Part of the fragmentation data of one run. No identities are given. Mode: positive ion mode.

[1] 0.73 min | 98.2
Peak m/z,Rel. Int.
88.8,15
89.4,69
98.2,100

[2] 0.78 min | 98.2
Peak m/z,Rel. Int.
88.8,20
89.4,79
98.2,100

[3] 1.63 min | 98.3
Peak m/z,Rel. Int.
88.8,10
89.4,95
98.3,100

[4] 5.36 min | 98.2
Peak m/z,Rel. Int.
88.8,21
89.4,91
98.2,100

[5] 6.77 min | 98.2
Peak m/z,Rel. Int.
88.8,22
89.4,83
98.2,100

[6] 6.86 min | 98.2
Peak m/z,Rel. Int.
89.3,100
98.4,67

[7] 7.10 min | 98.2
Peak m/z,Rel. Int.
88.7,19
89.4,70
98.2,100

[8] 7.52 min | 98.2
Peak m/z,Rel. Int.
89.3,100
98.3,85

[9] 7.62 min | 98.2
Peak m/z,Rel. Int.
88.8,29
89.4,100
98.3,91

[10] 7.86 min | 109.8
Peak m/z,Rel. Int.
89.3,92
97.8,13
98.4,100

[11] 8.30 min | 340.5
Peak m/z,Rel. Int.
209.1,10
210.1,35
211.2,5
227.2,22
228.2,8
276.9,100
277.9,4
331.5,81
332.3,6

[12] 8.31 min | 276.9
Peak m/z,Rel. Int.
182.0,5
210.1,57
211.1,7
213.2,3
227.2,100
267.9,7

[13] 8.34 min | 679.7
Peak m/z,Rel. Int.
209.1,4
226.2,3
336.3,6
435.4,17
436.4,5
452.4,4
453.5,4
643.7,3
661.6,100
662.6,33

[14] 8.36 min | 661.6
Peak m/z,Rel. Int.
210.1,9
309.3,7
326.3,26
336.3,31
337.3,17
435.5,31
436.5,34
452.5,78
453.6,17
561.8,18
562.6,69
563.7,10
643.6,100
644.7,24

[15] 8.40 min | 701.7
Peak m/z,Rel. Int.
457.5,1
458.5,1
493.6,1
591.7,2
592.7,1
657.7,2
658.7,2
683.6,11
684.7,10
701.6,100

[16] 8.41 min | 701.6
Peak m/z,Rel. Int.
457.5,1
591.6,1
657.7,2
658.8,1
683.6,13
684.6,6
701.7,100

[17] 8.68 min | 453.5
Peak m/z,Rel. Int.
210.1,6
337.3,7
340.5,12
389.9,17
390.5,8
435.6,5
444.7,100

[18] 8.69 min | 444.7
Peak m/z,Rel. Int.
209.2,7
210.1,13
226.2,9
267.9,4
331.5,18
336.3,15
337.3,11
340.0,4
381.2,20
386.1,3
394.8,31
395.5,5
435.6,100
436.5,4

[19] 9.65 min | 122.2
Peak m/z,Rel. Int.
78.8,4
80.8,9
101.8,100
104.9,5
110.1,11
110.8,15

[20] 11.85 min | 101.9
Peak m/z,Rel. Int.
81.4,89
90.3,100
99.1,10

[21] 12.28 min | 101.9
Peak m/z,Rel. Int.
81.4,82
90.2,100
99.2,10

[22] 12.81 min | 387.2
Peak m/z,Rel. Int.
118.9,14
127.0,22
136.9,5
145.0,9
203.1,4
233.0,17
245.1,12
263.0,55
265.2,25
281.2,100
369.2,26

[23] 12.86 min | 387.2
Peak m/z,Rel. Int.
118.9,20
126.9,26
137.0,7
144.9,9
203.1,4
233.1,16
245.1,13
263.1,50
265.2,26
281.1,100
369.3,26

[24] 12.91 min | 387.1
Peak m/z,Rel. Int.
118.9,14
126.9,24
137.0,5
144.9,6
203.0,6
233.1,16
245.0,11
263.1,39
265.2,18
281.2,100
369.3,28

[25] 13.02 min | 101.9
Peak m/z,Rel. Int.
81.4,91
90.3,100
99.2,10

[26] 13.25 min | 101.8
Peak m/z,Rel. Int.
81.4,84
90.3,100
99.2,10
102.0,5

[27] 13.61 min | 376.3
Peak m/z,Rel. Int.
209.0,21
210.1,3
275.2,7
292.3,12
293.2,81
302.2,100
358.4,27

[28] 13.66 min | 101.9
Peak m/z,Rel. Int.
81.4,86
90.3,100
99.2,10
101.8,5

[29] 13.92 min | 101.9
Peak m/z,Rel. Int.
81.3,93
90.3,100
99.2,10
101.9,4

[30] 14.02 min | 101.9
Peak m/z,Rel. Int.
81.3,77
90.3,100
99.2,15
101.9,7

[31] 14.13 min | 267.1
Peak m/z,Rel. Int.
94.9,4
113.0,16
118.9,100
131.0,22
137.0,16
249.1,88

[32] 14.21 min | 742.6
Peak m/z,Rel. Int.
449.3,18
461.5,6
639.6,11
657.5,76
675.5,100

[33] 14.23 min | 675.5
Peak m/z,Rel. Int.
265.2,5
405.3,6
449.4,12
461.4,9
515.5,8
603.6,4
621.6,13
639.5,33
657.5,100

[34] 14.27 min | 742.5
Peak m/z,Rel. Int.
449.4,16
461.4,6
639.5,14
657.5,80
675.5,100
689.5,3

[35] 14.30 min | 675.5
Peak m/z,Rel. Int.
265.3,5
405.4,6
449.4,12
461.5,8
515.5,8
621.6,12
639.5,35
657.5,100

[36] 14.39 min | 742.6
Peak m/z,Rel. Int.
449.3,15
461.4,6
639.5,14
657.6,77
675.5,100
689.5,4

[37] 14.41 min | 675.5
Peak m/z,Rel. Int.
265.1,3
405.4,3
449.4,9
461.5,10
515.4,6
621.6,11
639.6,24
657.6,100

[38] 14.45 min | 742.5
Peak m/z,Rel. Int.
449.4,16
461.4,7
639.5,12
657.5,75
675.6,100
689.4,3

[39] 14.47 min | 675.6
Peak m/z,Rel. Int.
265.2,5
405.4,4
449.3,10
461.4,10
515.4,7
603.6,3
621.6,15
639.6,32
657.5,100

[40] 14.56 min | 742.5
Peak m/z,Rel. Int.
449.4,15
461.5,5
639.6,13
657.5,74
675.5,100

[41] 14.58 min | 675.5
Peak m/z,Rel. Int.
265.2,9
349.2,4
405.3,6
449.5,16
461.4,7
497.5,4
515.5,8
603.6,4
621.6,15
639.5,35
657.5,100

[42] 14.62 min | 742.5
Peak m/z,Rel. Int.
449.3,16
461.4,5
639.5,12
657.5,74
675.5,100
689.5,4
707.5,3

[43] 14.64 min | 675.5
Peak m/z,Rel. Int.
265.3,5
405.3,5
449.4,14
461.5,9
515.5,5
621.6,13
639.5,28
657.5,100

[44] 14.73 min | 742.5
Peak m/z,Rel. Int.
449.4,15
461.3,5
639.5,12
657.5,74
675.5,100
689.5,3

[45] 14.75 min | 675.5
Peak m/z,Rel. Int.
265.2,4
405.3,4
449.4,15
461.4,8
515.5,6
603.6,4
621.6,11
639.5,28
657.6,100

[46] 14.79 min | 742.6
Peak m/z,Rel. Int.
449.3,14
461.4,6
639.5,12
657.5,73
675.5,100
689.6,4

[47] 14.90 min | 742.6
Peak m/z,Rel. Int.
449.3,15
461.4,6
639.5,12
657.5,73
675.5,100
707.4,3

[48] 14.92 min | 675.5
Peak m/z,Rel. Int.
265.2,5
405.3,3
449.4,14
461.5,9
515.4,12
621.6,13
639.6,33
657.5,100

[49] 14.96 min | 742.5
Peak m/z,Rel. Int.
449.4,11
461.4,4
639.5,12
657.5,71
675.6,100

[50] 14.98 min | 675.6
Peak m/z,Rel. Int.
265.2,6
405.4,5
449.4,11
461.5,9
515.5,8
603.6,4
621.6,13
639.5,29
657.5,100

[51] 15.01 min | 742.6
Peak m/z,Rel. Int.
449.4,15
461.5,5
639.6,11
657.5,72
675.5,100

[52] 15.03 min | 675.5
Peak m/z,Rel. Int.
265.1,6
349.3,3
405.5,6
449.4,11
461.4,8
515.7,7
603.6,4
621.6,15
639.6,36
657.5,100

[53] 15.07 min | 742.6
Peak m/z,Rel. Int.
449.4,14
461.4,5
639.6,10
657.5,69
675.5,100
689.4,3

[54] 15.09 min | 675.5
Peak m/z,Rel. Int.
265.2,5
405.4,5
449.4,8
461.4,7
515.4,5
621.6,11
639.5,31
657.5,100

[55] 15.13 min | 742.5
Peak m/z,Rel. Int.
449.4,15
461.4,5
639.6,11
657.5,76
675.5,100
689.5,4

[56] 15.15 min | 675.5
Peak m/z,Rel. Int.
265.2,6
405.2,4
449.3,10
461.3,10
497.4,3
515.5,8
621.6,14
639.5,33
657.5,100

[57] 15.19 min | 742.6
Peak m/z,Rel. Int.
449.4,14
461.4,5
639.6,11
657.5,72
675.5,100

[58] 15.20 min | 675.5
Peak m/z,Rel. Int.
265.2,7
405.3,6
449.4,10
461.4,9
515.5,6
603.7,3
621.6,10
639.6,34
657.6,100

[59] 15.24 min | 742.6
Peak m/z,Rel. Int.
449.4,13
461.4,4
639.5,12
657.5,68
675.5,100
689.4,3

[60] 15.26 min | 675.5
Peak m/z,Rel. Int.
265.2,5
405.4,4
449.3,10
461.3,9
513.5,3
515.4,10
603.6,3
621.5,12
639.6,33
657.5,100

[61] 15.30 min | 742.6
Peak m/z,Rel. Int.
449.4,13
461.4,4
639.5,9
657.6,66
675.5,100
689.6,4

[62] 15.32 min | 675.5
Peak m/z,Rel. Int.
265.2,5
387.4,4
405.4,5
449.4,13
461.4,8
515.5,8
603.5,4
621.5,12
639.6,30
657.5,100

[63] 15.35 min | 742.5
Peak m/z,Rel. Int.
449.3,14
461.4,5
639.5,11
657.5,66
675.5,100
689.5,4

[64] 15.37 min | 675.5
Peak m/z,Rel. Int.
265.2,5
405.3,4
449.3,11
461.3,8
487.5,3
515.4,8
621.5,13
639.6,30
657.5,100

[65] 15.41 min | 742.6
Peak m/z,Rel. Int.
449.3,11
461.4,3
639.6,10
657.5,65
675.5,100
689.5,3

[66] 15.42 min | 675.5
Peak m/z,Rel. Int.
265.3,4
405.4,6
449.4,12
461.3,7
515.4,7
603.6,4
621.5,11
639.6,30
657.5,100

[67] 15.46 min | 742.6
Peak m/z,Rel. Int.
449.4,12
461.4,4
639.6,10
657.5,69
675.5,100
689.4,4
707.4,3

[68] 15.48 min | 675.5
Peak m/z,Rel. Int.
265.2,5
331.2,3
405.4,3
449.4,11
461.5,7
515.5,7
603.5,4
621.5,14
639.5,31
657.6,100

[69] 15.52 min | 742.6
Peak m/z,Rel. Int.
449.4,12
461.5,4
639.5,11
657.5,69
675.5,100
689.4,3
707.3,3

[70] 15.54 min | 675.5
Peak m/z,Rel. Int.
265.3,6
331.2,3
349.3,3
405.3,5
449.5,10
461.4,8
515.5,6
621.6,11
639.6,26
657.6,100

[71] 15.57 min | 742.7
Peak m/z,Rel. Int.
449.3,13
461.4,5
639.6,12
657.5,73
675.5,100

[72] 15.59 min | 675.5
Peak m/z,Rel. Int.
265.2,5
405.5,4
449.4,13
461.4,11
515.5,7
603.7,3
621.6,11
639.5,35
657.6,100

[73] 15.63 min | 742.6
Peak m/z,Rel. Int.
449.4,17
461.4,7
621.6,3
639.5,11
657.5,83
675.5,100
689.4,4

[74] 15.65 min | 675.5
Peak m/z,Rel. Int.
265.2,4
387.4,3
405.3,4
449.4,10
461.5,10
497.5,4
515.5,7
603.6,4
621.6,11
639.6,29
657.5,100

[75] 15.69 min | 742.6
Peak m/z,Rel. Int.
449.4,16
461.4,7
639.5,13
657.5,78
675.5,100
689.5,3
707.3,3

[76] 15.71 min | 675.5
Peak m/z,Rel. Int.
265.2,7
405.4,6
449.4,13
461.4,11
515.5,7
621.7,12
639.6,29
657.5,100

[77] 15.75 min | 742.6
Peak m/z,Rel. Int.
449.4,17
461.5,7
621.5,4
639.6,13
657.5,79
675.5,100

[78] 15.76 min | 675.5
Peak m/z,Rel. Int.
265.2,4
349.2,4
405.3,6
449.3,9
461.5,10
515.5,6
603.6,4
621.6,11
639.6,24
657.6,100

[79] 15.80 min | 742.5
Peak m/z,Rel. Int.
449.4,17
461.5,8
639.6,14
657.5,89
675.5,100
689.5,4

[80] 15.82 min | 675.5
Peak m/z,Rel. Int.
265.2,3
449.4,9
461.4,10
515.5,5
621.6,11
639.6,28
657.5,100

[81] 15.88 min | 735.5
Peak m/z,Rel. Int.
233.1,33
277.2,100
279.1,15
297.1,13
299.1,21
309.2,17
321.2,33
343.3,13
353.1,15
603.7,14
623.4,37
647.6,18
691.6,38
717.3,13

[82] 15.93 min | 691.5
Peak m/z,Rel. Int.
233.1,24
235.0,17
265.2,12
277.2,100
299.2,20
309.2,17
321.1,34
343.3,14
367.2,17
447.4,12
579.4,57
603.6,19
647.4,30
673.5,14

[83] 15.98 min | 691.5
Peak m/z,Rel. Int.
219.2,17
221.2,19
233.2,36
255.1,17
265.2,25
277.2,100
279.3,24
299.3,30
309.3,20
321.2,37
353.3,22
579.4,61
603.5,35
647.5,95

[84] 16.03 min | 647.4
Peak m/z,Rel. Int.
221.1,12
233.2,13
235.1,11
253.2,10
255.0,9
277.2,100
299.2,10
309.3,13
321.3,27
343.2,11
403.3,13
535.3,53
559.4,19
603.5,36

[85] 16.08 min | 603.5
Peak m/z,Rel. Int.
221.0,12
233.3,28
235.2,10
255.2,10
277.3,100
279.1,10
299.3,19
303.3,15
321.3,51
403.3,15
447.4,10
491.4,93
515.4,24
559.5,36

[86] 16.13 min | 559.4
Peak m/z,Rel. Int.
165.0,6
176.9,7
221.0,8
233.1,9
235.1,13
255.2,10
277.3,100
303.3,8
321.2,18
359.3,12
403.4,9
447.4,89
471.4,20
515.4,16

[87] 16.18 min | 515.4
Peak m/z,Rel. Int.
165.0,4
177.1,6
209.1,10
233.2,9
235.1,4
277.3,26
279.2,6
303.3,3
315.2,9
321.2,25
359.3,5
403.3,100
427.4,4
471.5,6

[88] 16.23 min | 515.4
Peak m/z,Rel. Int.
165.0,5
177.0,8
191.1,4
209.1,14
233.2,6
277.3,29
279.2,5
303.3,5
315.2,10
321.3,25
359.3,5
403.4,100
427.4,7
471.3,7

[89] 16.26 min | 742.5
Peak m/z,Rel. Int.
449.3,20
461.4,9
639.5,15
657.5,95
675.5,100
707.4,3

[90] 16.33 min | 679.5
Peak m/z,Rel. Int.
219.0,14
221.1,29
265.0,39
309.1,37
311.4,26
353.4,61
397.4,37
441.4,43
459.3,15
485.2,26
529.2,17
547.6,42
591.5,100
635.5,39

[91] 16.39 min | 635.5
Peak m/z,Rel. Int.
221.2,43
265.2,52
309.1,39
353.3,44
355.3,43
371.4,24
397.4,22
441.3,22
459.3,27
503.3,25
529.2,20
547.4,98
591.6,100
617.6,23

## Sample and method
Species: Celastrus orbiculatus
Instrument: Thermo LTQ
Title: 20200424 Celastrace orbiculatus CBNU
